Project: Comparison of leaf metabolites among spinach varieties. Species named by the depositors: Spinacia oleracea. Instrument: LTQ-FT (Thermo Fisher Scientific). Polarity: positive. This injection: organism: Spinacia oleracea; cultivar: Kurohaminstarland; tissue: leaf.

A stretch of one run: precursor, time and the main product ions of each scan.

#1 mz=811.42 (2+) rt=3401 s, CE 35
665.76 / 9; 666.50 / 15; 680.11 / 77; 680.91 / 12; 722.64 / 17;
727.66 / 6; 728.43 / 4; 736.35 / 71; 736.99 / 100; 788.12 / 24;
788.86 / 7; 792.79 / 4; 793.62 / 12; 801.64 / 4; 994.43 / 5;
1065.49 / 10; 1066.47 / 6; 1164.46 / 21; 1165.51 / 18; 1166.52 / 4;
1221.56 / 10; 1222.52 / 7

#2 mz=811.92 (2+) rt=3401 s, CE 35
665.86 / 3; 666.64 / 15; 680.17 / 25; 680.94 / 50; 722.70 / 7;
723.44 / 14; 728.51 / 5; 736.66 / 40; 737.44 / 100; 788.80 / 22;
789.54 / 4; 793.70 / 8; 794.42 / 8; 1065.46 / 3; 1066.48 / 7;
1067.53 / 6; 1164.53 / 5; 1165.54 / 13; 1166.57 / 15; 1167.66 / 3;
1222.51 / 6; 1223.50 / 7

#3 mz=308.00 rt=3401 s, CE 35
167.18 / 1; 174.99 / 9; 180.15 / 3; 202.12 / 29; 208.07 / 8;
209.13 / 10; 216.07 / 2; 222.95 / 2; 237.99 / 3; 244.09 / 89;
245.13 / 15; 265.97 / 50; 280.06 / 100

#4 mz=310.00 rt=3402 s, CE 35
175.12 / 3; 177.04 / 6; 180.06 / 3; 202.10 / 9; 203.99 / 19;
208.17 / 4; 209.17 / 7; 210.17 / 2; 211.22 / 3; 218.10 / 1;
225.03 / 2; 240.04 / 2; 244.06 / 30; 245.20 / 8; 246.03 / 59;
247.16 / 7; 267.88 / 47; 281.98 / 100

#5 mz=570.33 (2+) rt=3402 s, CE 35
408.48 / 3; 440.35 / 3; 449.15 / 2; 482.73 / 3; 483.35 / 2;
491.96 / 6; 505.97 / 7; 514.99 / 1; 539.58 / 8; 541.52 / 100;
548.33 / 2; 556.75 / 1; 561.56 / 15; 872.39 / 1

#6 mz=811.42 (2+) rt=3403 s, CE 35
308.15 / 3; 666.25 / 14; 680.20 / 47; 680.90 / 18; 722.27 / 3;
723.04 / 15; 728.10 / 9; 736.77 / 100; 737.45 / 29; 788.34 / 17;
788.99 / 6; 793.46 / 9; 794.46 / 3; 995.48 / 4; 1065.45 / 5;
1066.43 / 9; 1164.53 / 10; 1165.53 / 18; 1166.58 / 6; 1221.65 / 4;
1222.59 / 9; 1223.59 / 3

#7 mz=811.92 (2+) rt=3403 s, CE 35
666.16 / 10; 667.04 / 13; 680.13 / 36; 680.89 / 60; 722.54 / 5;
723.48 / 18; 728.37 / 6; 736.66 / 46; 737.34 / 100; 737.96 / 33;
788.91 / 39; 793.97 / 9; 794.60 / 5; 802.54 / 6; 1066.48 / 5;
1067.51 / 5; 1164.43 / 8; 1165.53 / 16; 1166.51 / 19; 1167.47 / 5;
1222.44 / 4; 1223.46 / 9

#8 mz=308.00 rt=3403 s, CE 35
175.12 / 9; 180.11 / 3; 202.01 / 29; 208.06 / 7; 209.11 / 9;
216.15 / 2; 223.11 / 1; 237.94 / 4; 244.09 / 90; 245.09 / 12;
265.99 / 49; 279.99 / 100

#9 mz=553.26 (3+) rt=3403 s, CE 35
425.82 / 25; 451.49 / 16; 457.08 / 19; 460.62 / 16; 489.48 / 14;
533.51 / 23; 541.72 / 25; 547.29 / 16; 575.17 / 24; 575.83 / 22;
621.69 / 12; 622.47 / 18; 632.03 / 54; 632.98 / 12; 676.31 / 16;
677.05 / 19; 690.46 / 100; 691.46 / 17; 701.48 / 17; 732.73 / 16;
733.44 / 14; 747.02 / 15

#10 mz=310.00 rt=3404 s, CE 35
175.03 / 4; 177.10 / 7; 180.21 / 3; 202.10 / 9; 204.10 / 20;
208.08 / 5; 209.18 / 6; 210.20 / 3; 211.20 / 2; 216.17 / 2;
225.00 / 1; 239.95 / 2; 244.16 / 31; 245.23 / 6; 246.10 / 54;
247.09 / 7; 267.99 / 59; 282.07 / 100

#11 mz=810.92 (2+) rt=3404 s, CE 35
308.31 / 4; 439.14 / 3; 456.25 / 3; 538.19 / 3; 665.78 / 15;
666.52 / 13; 671.26 / 3; 679.88 / 60; 680.49 / 31; 722.61 / 24;
727.62 / 9; 736.31 / 100; 736.93 / 79; 788.08 / 34; 793.24 / 18;
994.48 / 6; 1065.39 / 12; 1066.47 / 7; 1164.51 / 30; 1165.53 / 16;
1221.50 / 13; 1222.53 / 7

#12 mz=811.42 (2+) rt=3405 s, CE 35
666.12 / 12; 666.95 / 5; 680.21 / 44; 680.92 / 20; 722.82 / 10;
723.67 / 3; 728.07 / 7; 736.75 / 100; 737.52 / 32; 788.48 / 18;
793.63 / 12; 794.25 / 3; 995.46 / 6; 1065.55 / 5; 1066.52 / 7;
1067.54 / 3; 1164.50 / 6; 1165.49 / 22; 1166.61 / 8; 1221.80 / 4;
1222.54 / 7; 1223.44 / 4

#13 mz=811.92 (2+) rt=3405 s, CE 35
308.22 / 3; 666.22 / 9; 666.96 / 13; 680.22 / 30; 680.98 / 45;
722.68 / 6; 723.54 / 14; 728.55 / 8; 736.78 / 45; 737.48 / 100;
788.98 / 26; 793.70 / 6; 794.39 / 8; 1065.42 / 4; 1066.39 / 6;
1067.45 / 6; 1164.64 / 7; 1165.55 / 12; 1166.53 / 16; 1167.50 / 4;
1222.53 / 4; 1223.55 / 7

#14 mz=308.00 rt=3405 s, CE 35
106.23 / 1; 175.09 / 9; 180.10 / 3; 201.99 / 25; 208.13 / 8;
209.15 / 7; 216.11 / 2; 223.00 / 3; 227.15 / 1; 238.00 / 3;
244.05 / 82; 245.07 / 13; 265.90 / 47; 280.04 / 100

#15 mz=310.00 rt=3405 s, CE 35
175.14 / 3; 177.11 / 4; 180.11 / 2; 202.07 / 9; 204.12 / 21;
208.07 / 4; 209.21 / 5; 210.22 / 4; 211.19 / 3; 225.08 / 3;
239.89 / 2; 241.98 / 1; 244.11 / 29; 245.21 / 8; 246.06 / 55;
247.09 / 8; 267.98 / 55; 281.99 / 100

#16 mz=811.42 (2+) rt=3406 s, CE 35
666.17 / 13; 666.93 / 6; 671.53 / 2; 680.20 / 45; 680.98 / 10;
722.78 / 12; 723.52 / 3; 727.93 / 5; 736.90 / 100; 737.91 / 2;
788.54 / 19; 793.14 / 4; 793.94 / 6; 994.33 / 2; 995.49 / 2;
1065.40 / 5; 1066.41 / 5; 1164.47 / 10; 1165.50 / 15; 1166.62 / 4;
1221.59 / 3; 1222.51 / 7

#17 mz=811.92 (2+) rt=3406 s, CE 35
666.15 / 7; 667.08 / 9; 680.54 / 55; 681.43 / 10; 722.65 / 4;
723.50 / 11; 728.07 / 4; 737.12 / 100; 737.91 / 21; 788.95 / 22;
793.69 / 5; 794.54 / 6; 995.57 / 4; 1065.38 / 3; 1066.55 / 6;
1067.49 / 5; 1164.65 / 7; 1165.54 / 9; 1166.51 / 17; 1167.54 / 4;
1222.52 / 5; 1223.47 / 5

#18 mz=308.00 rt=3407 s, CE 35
106.25 / 1; 175.11 / 9; 180.18 / 3; 201.99 / 26; 208.07 / 6;
209.13 / 7; 216.08 / 2; 223.03 / 2; 238.07 / 3; 244.10 / 81;
245.16 / 12; 266.01 / 50; 279.98 / 100

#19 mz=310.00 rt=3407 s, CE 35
175.09 / 4; 176.99 / 4; 180.13 / 2; 182.25 / 2; 202.14 / 9;
204.02 / 17; 208.23 / 5; 209.21 / 7; 210.22 / 3; 211.13 / 3;
218.18 / 2; 225.00 / 2; 240.21 / 2; 244.05 / 26; 245.31 / 6;
246.05 / 52; 247.17 / 10; 268.00 / 49; 281.99 / 100

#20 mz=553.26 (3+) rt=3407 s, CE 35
426.01 / 17; 457.20 / 22; 460.85 / 13; 481.16 / 21; 489.88 / 14;
527.59 / 13; 529.45 / 16; 532.22 / 15; 533.30 / 21; 538.64 / 18;
541.55 / 17; 542.25 / 25; 575.18 / 22; 575.92 / 19; 621.96 / 23;
631.95 / 50; 676.52 / 36; 690.55 / 100; 691.47 / 21; 701.46 / 27;
732.93 / 15; 746.80 / 16

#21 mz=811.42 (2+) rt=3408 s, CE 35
308.26 / 3; 666.17 / 16; 666.94 / 5; 680.23 / 62; 680.95 / 18;
722.73 / 13; 723.40 / 5; 727.77 / 5; 728.37 / 4; 736.77 / 100;
737.44 / 27; 788.46 / 25; 793.25 / 7; 793.98 / 9; 994.55 / 4;
1065.49 / 6; 1066.47 / 11; 1164.65 / 11; 1165.55 / 19; 1166.54 / 7;
1221.69 / 4; 1222.56 / 9

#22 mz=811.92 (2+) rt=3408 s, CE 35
666.15 / 7; 666.83 / 9; 680.15 / 25; 680.94 / 54; 722.56 / 6;
723.47 / 16; 728.23 / 4; 729.06 / 4; 736.78 / 51; 737.50 / 100;
788.85 / 22; 789.46 / 5; 793.78 / 5; 794.53 / 8; 1066.50 / 6;
1067.51 / 5; 1164.50 / 6; 1165.55 / 11; 1166.54 / 16; 1167.66 / 4;
1222.47 / 6; 1223.54 / 9

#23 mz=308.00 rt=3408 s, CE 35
166.15 / 1; 175.00 / 7; 180.13 / 2; 201.98 / 25; 208.08 / 8;
209.06 / 8; 216.13 / 2; 223.08 / 2; 238.05 / 3; 240.06 / 1;
244.10 / 77; 245.13 / 12; 266.06 / 46; 279.99 / 100

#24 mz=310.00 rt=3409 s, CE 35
175.01 / 3; 177.03 / 5; 180.05 / 2; 182.12 / 1; 202.03 / 9;
203.13 / 2; 204.07 / 17; 208.10 / 5; 209.06 / 6; 210.16 / 2;
211.21 / 3; 216.14 / 1; 225.07 / 3; 239.95 / 2; 244.06 / 28;
245.23 / 9; 246.08 / 58; 247.07 / 10; 268.02 / 52; 281.95 / 100

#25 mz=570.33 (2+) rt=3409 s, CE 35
408.20 / 1; 408.89 / 1; 440.47 / 1; 449.38 / 2; 482.74 / 2;
483.49 / 3; 491.77 / 3; 492.38 / 2; 505.95 / 7; 506.96 / 1;
514.89 / 1; 539.58 / 8; 541.52 / 100; 542.39 / 12; 548.35 / 2;
561.52 / 14; 562.45 / 1; 872.32 / 1

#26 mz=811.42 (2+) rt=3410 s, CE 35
665.83 / 5; 666.46 / 17; 671.76 / 6; 680.24 / 60; 680.97 / 16;
723.02 / 15; 727.74 / 6; 728.52 / 6; 736.72 / 100; 737.49 / 42;
788.47 / 20; 793.29 / 5; 794.16 / 7; 795.00 / 4; 995.40 / 6;
1065.42 / 8; 1066.41 / 7; 1164.70 / 14; 1165.50 / 21; 1166.64 / 6;
1221.74 / 6; 1222.55 / 8

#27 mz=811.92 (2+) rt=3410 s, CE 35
666.66 / 12; 679.85 / 11; 680.66 / 61; 681.44 / 10; 723.24 / 19;
723.96 / 4; 728.52 / 5; 736.80 / 52; 737.49 / 100; 738.42 / 5;
788.99 / 22; 794.14 / 8; 795.06 / 5; 802.39 / 5; 1065.53 / 5;
1066.47 / 8; 1067.53 / 7; 1164.57 / 7; 1165.55 / 12; 1166.61 / 17;
1222.64 / 5; 1223.53 / 7

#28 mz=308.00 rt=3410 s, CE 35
175.01 / 10; 180.18 / 3; 202.03 / 25; 208.16 / 7; 209.22 / 6;
216.17 / 3; 223.03 / 2; 238.08 / 3; 240.01 / 1; 244.06 / 92;
245.16 / 14; 265.99 / 50; 280.01 / 100

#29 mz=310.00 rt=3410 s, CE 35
175.05 / 3; 176.97 / 6; 180.17 / 2; 202.02 / 9; 203.10 / 1;
204.14 / 17; 208.10 / 6; 209.14 / 6; 210.17 / 2; 211.22 / 3;
218.17 / 2; 225.10 / 2; 239.95 / 3; 244.04 / 26; 245.27 / 9;
246.12 / 56; 247.08 / 7; 267.91 / 47; 282.03 / 100

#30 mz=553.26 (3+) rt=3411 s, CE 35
425.96 / 26; 451.40 / 20; 457.15 / 35; 467.92 / 16; 481.40 / 21;
489.83 / 14; 528.08 / 16; 529.43 / 22; 533.57 / 26; 538.28 / 22;
541.80 / 45; 575.48 / 40; 621.72 / 21; 631.70 / 45; 632.35 / 24;
676.54 / 40; 681.65 / 20; 690.49 / 100; 701.37 / 20; 702.08 / 13;
733.06 / 32; 746.98 / 19

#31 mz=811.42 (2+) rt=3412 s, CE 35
626.34 / 2; 658.11 / 2; 666.17 / 14; 666.84 / 5; 671.43 / 3;
680.20 / 52; 680.90 / 21; 722.92 / 15; 728.24 / 5; 736.75 / 100;
737.58 / 30; 788.43 / 19; 793.38 / 5; 794.03 / 6; 995.32 / 4;
1065.38 / 5; 1066.46 / 10; 1164.44 / 7; 1165.53 / 16; 1166.65 / 7;
1222.47 / 5; 1223.55 / 3

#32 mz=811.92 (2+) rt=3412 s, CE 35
666.15 / 7; 666.94 / 14; 679.97 / 13; 680.77 / 71; 723.21 / 19;
724.07 / 4; 728.76 / 4; 736.74 / 44; 737.49 / 100; 788.77 / 13;
789.53 / 4; 793.74 / 5; 794.40 / 8; 995.29 / 4; 1066.43 / 6;
1067.61 / 7; 1164.82 / 11; 1165.61 / 9; 1166.55 / 14; 1167.59 / 4;
1222.60 / 5; 1223.54 / 8

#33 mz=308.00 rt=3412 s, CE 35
175.11 / 8; 180.13 / 4; 202.03 / 29; 208.15 / 7; 209.17 / 9;
216.24 / 2; 223.08 / 2; 238.09 / 4; 244.10 / 98; 245.11 / 12;
265.93 / 56; 280.08 / 100

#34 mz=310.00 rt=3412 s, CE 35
175.10 / 3; 177.04 / 6; 180.14 / 2; 202.01 / 11; 204.07 / 20;
208.10 / 5; 209.10 / 8; 210.08 / 3; 211.18 / 3; 216.09 / 1;
218.16 / 1; 225.02 / 3; 239.99 / 3; 244.09 / 29; 245.14 / 7;
246.08 / 56; 247.13 / 8; 267.96 / 50; 281.93 / 100

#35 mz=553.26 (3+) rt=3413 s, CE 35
425.82 / 24; 451.43 / 14; 460.49 / 16; 527.67 / 14; 529.43 / 15;
532.23 / 17; 533.48 / 23; 538.38 / 14; 541.80 / 44; 575.16 / 31;
575.80 / 23; 621.58 / 14; 622.20 / 14; 631.83 / 38; 632.46 / 32;
676.24 / 23; 676.97 / 21; 681.56 / 19; 690.48 / 100; 701.41 / 27;
733.05 / 20; 746.94 / 18

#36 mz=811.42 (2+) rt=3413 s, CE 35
308.15 / 3; 666.08 / 15; 679.84 / 24; 680.49 / 31; 722.31 / 6;
723.03 / 10; 727.69 / 4; 736.59 / 100; 737.41 / 15; 787.79 / 6;
788.51 / 14; 793.15 / 6; 794.02 / 4; 801.76 / 4; 994.41 / 3;
1065.42 / 7; 1066.41 / 4; 1164.46 / 15; 1165.51 / 11; 1166.58 / 4;
1221.54 / 6; 1222.53 / 5

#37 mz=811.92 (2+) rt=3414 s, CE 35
666.33 / 9; 666.99 / 13; 680.15 / 28; 680.94 / 52; 722.66 / 6;
723.33 / 12; 724.00 / 5; 728.54 / 9; 736.80 / 49; 737.50 / 100;
788.81 / 19; 789.44 / 8; 794.10 / 15; 1065.65 / 4; 1066.51 / 7;
1067.46 / 5; 1164.56 / 8; 1165.52 / 12; 1166.54 / 17; 1167.52 / 4;
1222.69 / 6; 1223.55 / 7

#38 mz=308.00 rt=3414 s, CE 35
175.02 / 7; 180.19 / 3; 202.03 / 25; 208.21 / 8; 209.20 / 7;
216.11 / 2; 223.03 / 3; 238.07 / 2; 244.04 / 86; 245.02 / 11;
265.91 / 46; 280.09 / 100

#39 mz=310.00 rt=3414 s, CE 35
175.05 / 3; 177.17 / 6; 180.15 / 2; 202.00 / 9; 204.10 / 23;
208.07 / 4; 209.08 / 7; 210.02 / 3; 211.15 / 3; 218.09 / 2;
224.97 / 3; 239.98 / 3; 244.10 / 27; 245.21 / 8; 246.08 / 58;
247.16 / 7; 267.95 / 53; 281.97 / 100

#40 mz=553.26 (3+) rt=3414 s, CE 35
426.07 / 27; 451.35 / 21; 457.06 / 24; 460.88 / 13; 481.64 / 14;
519.69 / 18; 526.01 / 13; 529.40 / 12; 536.01 / 14; 538.38 / 15;
541.65 / 34; 575.51 / 38; 621.84 / 14; 631.95 / 49; 636.85 / 13;
676.50 / 24; 681.51 / 14; 682.23 / 12; 690.45 / 100; 691.38 / 12;
701.99 / 20; 733.12 / 15

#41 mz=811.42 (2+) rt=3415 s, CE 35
666.22 / 17; 666.93 / 3; 680.21 / 57; 680.95 / 14; 722.78 / 15;
723.54 / 5; 727.87 / 4; 728.63 / 3; 736.75 / 100; 737.43 / 25;
788.44 / 23; 793.62 / 10; 794.44 / 3; 802.01 / 4; 995.41 / 3;
1065.47 / 5; 1066.48 / 7; 1164.57 / 10; 1165.53 / 18; 1166.51 / 5;
1221.50 / 4; 1222.53 / 9

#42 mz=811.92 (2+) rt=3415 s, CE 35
308.15 / 5; 666.69 / 13; 680.33 / 25; 681.07 / 40; 722.53 / 6;
723.36 / 8; 724.05 / 3; 729.03 / 3; 737.13 / 100; 737.97 / 21;
788.99 / 24; 794.20 / 8; 802.44 / 4; 994.50 / 3; 995.48 / 4;
1066.14 / 5; 1067.42 / 5; 1164.50 / 7; 1165.48 / 9; 1166.58 / 14;
1222.49 / 5; 1223.45 / 6

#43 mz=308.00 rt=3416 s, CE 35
106.20 / 1; 175.10 / 8; 180.17 / 3; 202.09 / 31; 208.06 / 7;
209.07 / 12; 216.08 / 3; 223.05 / 2; 238.06 / 4; 240.12 / 1;
244.06 / 80; 245.09 / 13; 266.04 / 46; 279.97 / 100

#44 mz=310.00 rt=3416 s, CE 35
175.01 / 3; 177.07 / 6; 180.13 / 2; 202.08 / 8; 204.07 / 21;
208.12 / 5; 209.14 / 8; 210.13 / 1; 211.22 / 3; 216.22 / 1;
218.15 / 1; 225.01 / 3; 239.95 / 3; 244.05 / 29; 245.37 / 8;
246.11 / 58; 247.17 / 10; 268.00 / 51; 280.69 / 2; 281.98 / 100

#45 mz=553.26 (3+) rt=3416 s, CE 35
425.84 / 27; 451.45 / 23; 457.12 / 29; 466.28 / 20; 529.44 / 22;
532.10 / 20; 533.36 / 25; 538.57 / 22; 541.94 / 70; 575.20 / 50;
575.97 / 29; 621.93 / 46; 632.01 / 94; 676.38 / 34; 677.01 / 25;
682.04 / 26; 690.23 / 100; 691.06 / 69; 701.49 / 40; 732.87 / 26;
733.68 / 22; 747.03 / 27

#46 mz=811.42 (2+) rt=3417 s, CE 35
666.17 / 16; 666.90 / 4; 680.15 / 53; 680.98 / 12; 722.70 / 15;
723.49 / 3; 727.70 / 4; 736.36 / 28; 737.00 / 100; 737.95 / 4;
788.23 / 17; 788.94 / 6; 793.23 / 6; 793.90 / 5; 994.48 / 3;
1065.49 / 4; 1066.45 / 7; 1164.62 / 11; 1165.54 / 13; 1166.46 / 4;
1221.55 / 4; 1222.52 / 7

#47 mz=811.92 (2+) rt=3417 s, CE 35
666.73 / 13; 680.29 / 35; 681.00 / 42; 722.72 / 5; 723.52 / 17;
728.24 / 7; 736.79 / 54; 737.51 / 100; 788.93 / 29; 793.77 / 7;
794.42 / 9; 802.60 / 4; 995.55 / 3; 1065.49 / 3; 1066.43 / 6;
1067.46 / 6; 1164.50 / 7; 1165.52 / 14; 1166.51 / 15; 1221.58 / 3;
1222.53 / 5; 1223.52 / 7

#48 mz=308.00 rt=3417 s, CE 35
175.11 / 8; 180.17 / 3; 202.11 / 25; 208.14 / 8; 209.23 / 9;
216.13 / 2; 223.09 / 2; 238.00 / 2; 244.09 / 88; 245.18 / 11;
265.93 / 46; 280.01 / 100

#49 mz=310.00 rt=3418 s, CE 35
175.08 / 2; 177.10 / 4; 180.18 / 2; 202.05 / 7; 204.01 / 18;
208.14 / 5; 209.08 / 5; 210.11 / 2; 211.16 / 3; 218.09 / 2;
225.02 / 2; 240.05 / 2; 244.02 / 27; 245.25 / 5; 246.07 / 50;
247.06 / 8; 268.00 / 47; 281.97 / 100

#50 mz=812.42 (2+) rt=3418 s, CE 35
666.33 / 4; 667.15 / 15; 680.59 / 35; 681.39 / 42; 723.13 / 9;
723.97 / 11; 727.87 / 3; 736.99 / 50; 737.90 / 100; 789.50 / 22;
794.22 / 5; 794.95 / 10; 802.74 / 3; 1066.54 / 5; 1067.50 / 5;
1068.55 / 4; 1165.56 / 12; 1166.57 / 10; 1167.54 / 11; 1222.54 / 3;
1223.46 / 5; 1224.65 / 5

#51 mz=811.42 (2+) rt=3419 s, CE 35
666.22 / 14; 666.95 / 4; 680.24 / 45; 680.94 / 14; 722.93 / 18;
727.64 / 4; 728.33 / 4; 736.77 / 100; 737.49 / 30; 788.48 / 25;
793.53 / 11; 802.00 / 3; 994.52 / 3; 995.44 / 3; 1065.44 / 5;
1066.46 / 9; 1164.59 / 11; 1165.49 / 18; 1166.54 / 6; 1221.74 / 5;
1222.66 / 7; 1223.59 / 3

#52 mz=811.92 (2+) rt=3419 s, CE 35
308.22 / 3; 666.10 / 9; 666.82 / 8; 680.18 / 25; 680.91 / 38;
722.62 / 4; 723.30 / 8; 727.99 / 3; 737.16 / 100; 738.00 / 14;
788.83 / 19; 789.52 / 3; 793.66 / 4; 794.41 / 7; 996.38 / 3;
1066.48 / 5; 1067.45 / 4; 1164.55 / 6; 1165.49 / 9; 1166.56 / 11;
1222.60 / 5; 1223.59 / 6

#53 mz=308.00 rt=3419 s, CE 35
175.01 / 8; 180.19 / 3; 195.11 / 1; 202.10 / 27; 208.11 / 8;
209.19 / 9; 216.15 / 2; 222.98 / 3; 237.95 / 2; 244.09 / 97;
245.05 / 10; 265.97 / 47; 279.98 / 100

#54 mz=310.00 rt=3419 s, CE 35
174.99 / 3; 177.14 / 6; 180.16 / 3; 182.09 / 2; 202.05 / 10;
204.08 / 18; 208.17 / 4; 209.08 / 6; 210.14 / 2; 211.12 / 2;
216.07 / 1; 218.09 / 1; 239.95 / 3; 244.04 / 28; 245.26 / 5;
246.01 / 56; 247.06 / 8; 267.99 / 48; 282.09 / 100

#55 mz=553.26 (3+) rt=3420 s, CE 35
425.77 / 31; 457.51 / 41; 460.62 / 39; 466.35 / 48; 489.35 / 32;
498.38 / 37; 529.55 / 37; 538.76 / 45; 541.77 / 66; 575.24 / 56;
613.64 / 32; 621.75 / 37; 630.52 / 31; 631.75 / 67; 632.37 / 49;
636.86 / 42; 676.32 / 54; 681.68 / 46; 690.28 / 100; 691.03 / 34;
701.42 / 46; 732.83 / 34

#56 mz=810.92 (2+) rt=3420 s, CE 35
308.13 / 3; 456.28 / 2; 610.62 / 2; 666.18 / 18; 671.38 / 3;
680.00 / 53; 680.79 / 9; 722.72 / 13; 727.98 / 4; 736.53 / 100;
737.32 / 18; 788.10 / 16; 793.45 / 8; 801.78 / 2; 994.41 / 4;
1065.47 / 7; 1066.37 / 4; 1164.54 / 17; 1165.61 / 7; 1221.46 / 10;
1222.44 / 4; 1223.42 / 2

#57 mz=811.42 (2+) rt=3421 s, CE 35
308.16 / 2; 666.13 / 10; 666.82 / 7; 680.39 / 67; 681.48 / 4;
722.90 / 21; 727.82 / 7; 736.77 / 100; 737.56 / 32; 788.46 / 25;
792.79 / 3; 793.52 / 8; 794.13 / 10; 995.44 / 4; 1065.54 / 6;
1066.45 / 7; 1067.38 / 3; 1164.32 / 7; 1165.46 / 16; 1166.51 / 9;
1222.59 / 12; 1223.59 / 3

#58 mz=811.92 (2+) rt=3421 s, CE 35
666.29 / 9; 667.07 / 8; 680.15 / 27; 680.93 / 43; 722.71 / 7;
723.53 / 15; 728.28 / 8; 736.66 / 34; 737.44 / 100; 788.91 / 26;
793.91 / 10; 794.62 / 6; 995.69 / 4; 1065.45 / 3; 1066.47 / 6;
1067.48 / 7; 1164.46 / 6; 1165.49 / 10; 1166.58 / 13; 1167.58 / 4;
1222.58 / 5; 1223.58 / 9

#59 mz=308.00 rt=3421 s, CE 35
174.98 / 9; 180.06 / 4; 202.05 / 30; 208.11 / 7; 209.20 / 9;
216.13 / 2; 223.11 / 2; 237.94 / 3; 239.99 / 1; 244.10 / 90;
245.13 / 13; 265.96 / 49; 279.98 / 100

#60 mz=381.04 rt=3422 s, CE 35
311.97 / 33; 313.04 / 100
